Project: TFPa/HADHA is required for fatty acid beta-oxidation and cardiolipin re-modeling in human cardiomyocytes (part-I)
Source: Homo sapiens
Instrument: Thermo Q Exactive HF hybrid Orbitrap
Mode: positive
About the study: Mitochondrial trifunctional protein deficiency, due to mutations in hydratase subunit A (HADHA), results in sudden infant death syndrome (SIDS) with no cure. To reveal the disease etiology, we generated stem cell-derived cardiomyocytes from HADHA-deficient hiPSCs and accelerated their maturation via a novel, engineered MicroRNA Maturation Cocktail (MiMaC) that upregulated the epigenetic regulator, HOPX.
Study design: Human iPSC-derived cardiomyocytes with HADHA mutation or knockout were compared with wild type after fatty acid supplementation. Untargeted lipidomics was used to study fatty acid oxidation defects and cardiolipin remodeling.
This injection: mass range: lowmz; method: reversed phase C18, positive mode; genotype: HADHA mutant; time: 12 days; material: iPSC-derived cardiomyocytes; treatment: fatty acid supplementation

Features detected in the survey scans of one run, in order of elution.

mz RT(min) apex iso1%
692.5225 4.42 2.1e6 48
878.5748 4.42 1.9e6 64
810.5273 4.42 1.6e6 43
760.5120 4.42 1.1e6 52
712.4921 4.42 5.9e5 -
704.5759 4.42 4.6e5 -
599.5027 4.42 3.6e5 -
726.5049 4.42 3.6e5 -
788.5452 4.42 3.1e5 60
832.5111 4.42 2.7e5 64
905.5107 4.42 2.6e5 -
367.3359 4.42 2.3e5 -
531.4076 4.43 3.6e5 37
302.1444 4.44 4.8e5 -
131.1623 4.45 1.8e6 -
836.5413 4.45 2.9e5 56
715.5744 4.45 2.6e5 47
740.5591 4.45 2.6e5 -
698.4988 4.45 1.2e6 47
703.5748 4.45 1.1e6 -
429.3726 4.45 6.3e5 29
860.4940 4.45 3.3e5 -
818.5087 4.45 3.2e5 69
414.2694 4.45 2.7e5 -
774.5673 4.45 2.6e5 -
794.5074 4.45 2.5e5 -
782.4933 4.45 2.4e5 42
777.5258 4.45 2.4e5 93
664.5276 4.46 2.5e6 40
131.1627 4.46 1.8e6 -
759.5624 4.46 1.6e6 -
380.2793 4.46 1.2e6 -
784.5849 4.46 3.6e5 -
791.0358 4.46 3.1e5 97
125.1073 4.46 2.8e5 -
846.5242 4.46 2.6e5 -
197.1728 4.47 3.1e6 -
201.6386 4.47 8.9e5 -
189.1349 4.47 6.2e5 -
184.0733 4.47 6.1e5 -
829.0504 4.47 2.8e5 -
712.5282 4.47 2.6e5 37
887.5128 4.47 2.2e5 -
201.6446 4.48 5.3e5 -
201.8894 4.48 4.2e5 -
201.8953 4.48 2.5e5 -
886.5080 4.48 2.5e5 -
844.5246 4.48 2.1e5 -
815.5434 4.48 3.5e5 92
189.3857 4.48 2.8e5 -
214.1017 4.49 9.0e5 -
786.5286 4.49 6.6e5 53
790.5326 4.49 3.5e5 -
738.5067 4.50 8.8e5 63
816.5763 4.50 4.4e5 -
189.1403 4.50 3.8e5 -
363.2893 4.50 3.4e5 -
836.4954 4.50 2.4e5 -
804.0438 4.50 2.4e5 -
226.2165 4.50 2.2e5 -
764.5450 4.50 5.0e5 51
738.5429 4.50 3.9e5 -
900.6019 4.50 2.7e5 -
832.5849 4.51 2.2e6 67
766.5600 4.51 4.7e5 -
749.5329 4.51 3.6e5 -
825.5643 4.51 2.6e5 79
576.5059 4.51 2.3e5 -
769.4983 4.51 2.3e5 -
688.4907 4.51 2.3e5 -
821.5300 4.51 2.2e5 -
301.1408 4.52 2.6e6 -
1046.6598 4.52 1.7e6 61
1024.6774 4.52 1.5e6 56
842.5899 4.52 9.8e5 47
413.2662 4.52 7.9e5 -
313.2735 4.52 5.3e5 -
389.3049 4.52 4.1e5 -
771.5147 4.52 2.8e5 43
810.5997 4.52 2.6e5 48
847.5468 4.52 2.6e5 -
144.1747 4.53 5.2e5 -
690.5438 4.53 3.7e5 -
381.2828 4.53 3.6e5 -
242.1206 4.53 2.6e5 -
317.1148 4.53 2.1e5 -
214.0799 4.53 1.1e6 -
385.3462 4.53 6.3e5 33
445.3674 4.53 2.6e5 -
132.1382 4.54 4.7e5 -
164.1362 4.54 3.4e5 -
627.5347 4.55 1.0e6 -
850.2511 4.55 6.7e5 82
905.5935 4.55 6.4e5 29
171.1491 4.55 6.0e5 13
887.5646 4.55 5.0e5 48
909.5463 4.55 3.4e5 80
131.1623 4.56 1.8e6 -
1181.7509 4.56 9.0e5 65
195.6387 4.56 7.7e5 -
219.0475 4.56 5.2e5 -
195.6445 4.56 4.6e5 -
214.0739 4.56 3.7e5 -
826.6043 4.56 2.3e5 55
195.8951 4.56 2.1e5 -
217.0885 4.57 8.0e5 -
129.1022 4.57 5.2e5 -
447.3830 4.57 3.2e6 34
904.5913 4.57 9.7e5 -
628.5376 4.57 4.7e5 -
195.8895 4.57 3.5e5 -
765.6109 4.57 3.1e5 -
469.3649 4.57 2.7e5 -
819.5122 4.57 2.4e5 -
820.5219 4.57 2.3e5 -
797.5290 4.58 1.1e6 51
718.5380 4.58 3.0e6 39
752.5199 4.58 1.6e6 42
714.5427 4.58 5.5e5 45
775.5464 4.60 2.6e6 47
124.9997 4.60 1.3e6 -
727.5619 4.60 1.1e6 -
856.5831 4.60 9.3e5 50
182.8821 4.60 4.0e5 -
1077.8408 4.60 3.3e5 -
834.5886 4.61 9.9e5 -
182.6362 4.61 5.7e5 -
703.9133 4.61 5.2e5 -
736.5814 4.61 4.8e5 -
682.2823 4.61 3.8e5 -
343.2856 4.62 6.6e5 -
160.0227 4.62 4.6e5 -
182.8867 4.62 2.3e5 -
176.1460 4.63 2.7e6 -
124.9998 4.63 1.3e6 -
176.3917 4.63 9.7e5 -
182.6311 4.63 8.2e5 -
703.2333 4.63 7.8e5 92
1066.3465 4.63 6.1e5 -
176.3966 4.63 5.9e5 -
795.5714 4.64 5.6e5 -
185.0766 4.65 2.5e5 -
699.4684 4.65 2.2e5 -
192.1383 4.65 3.8e5 -
232.1194 4.66 1.1e6 -
212.0741 4.66 4.6e5 -
768.5824 4.66 1.2e6 38
601.5189 4.66 1.1e6 60
721.5865 4.66 9.7e5 40
681.4723 4.66 9.4e5 51
878.5754 4.66 9.1e5 59
1077.3414 4.66 6.6e5 -
726.5290 4.66 5.4e5 -
928.5897 4.66 4.9e5 -
861.5496 4.66 4.5e5 -
790.5357 4.66 2.8e5 -
279.1498 4.66 2.1e5 -
124.0869 4.67 3.5e5 -
367.2672 4.67 3.2e5 -
187.0575 4.68 2.8e5 -
230.1399 4.68 2.5e5 -
152.0472 4.68 2.4e5 -
696.4956 4.68 2.2e5 -
195.1573 4.69 3.5e5 -
727.5356 4.69 3.3e5 -
170.0964 4.69 2.5e5 -
778.5356 4.69 2.4e6 60
828.5524 4.70 1.6e6 43
752.5635 4.70 1.4e6 34
551.5031 4.70 1.2e6 42
804.5508 4.70 1.2e6 47
717.5286 4.70 1.2e6 119
189.1349 4.70 1.1e6 -
711.7293 4.70 8.3e5 -
742.5327 4.70 6.7e5 -
189.1402 4.70 6.7e5 -
862.6244 4.70 5.7e5 -
729.0216 4.70 5.1e5 -
201.6388 4.70 5.0e5 -
189.3859 4.70 4.8e5 -
744.4942 4.70 4.7e5 -
194.1174 4.70 4.4e5 -
811.5314 4.70 4.3e5 -
768.5482 4.70 3.5e5 -
189.3906 4.70 3.1e5 -
201.6441 4.70 2.7e5 -
930.6061 4.71 3.0e6 54
913.5792 4.71 1.2e6 -
654.5532 4.71 1.0e6 -
304.2113 4.71 6.8e5 -
719.5407 4.71 6.4e5 -
684.1724 4.71 4.8e5 -
130.1613 4.71 2.8e5 -
366.2635 4.72 1.8e6 -
176.8868 4.73 2.4e6 -
301.1407 4.73 1.8e6 -
794.5665 4.73 1.5e6 60
236.1675 4.73 1.2e6 -
177.1327 4.73 8.6e5 -
209.0807 4.73 7.1e5 -
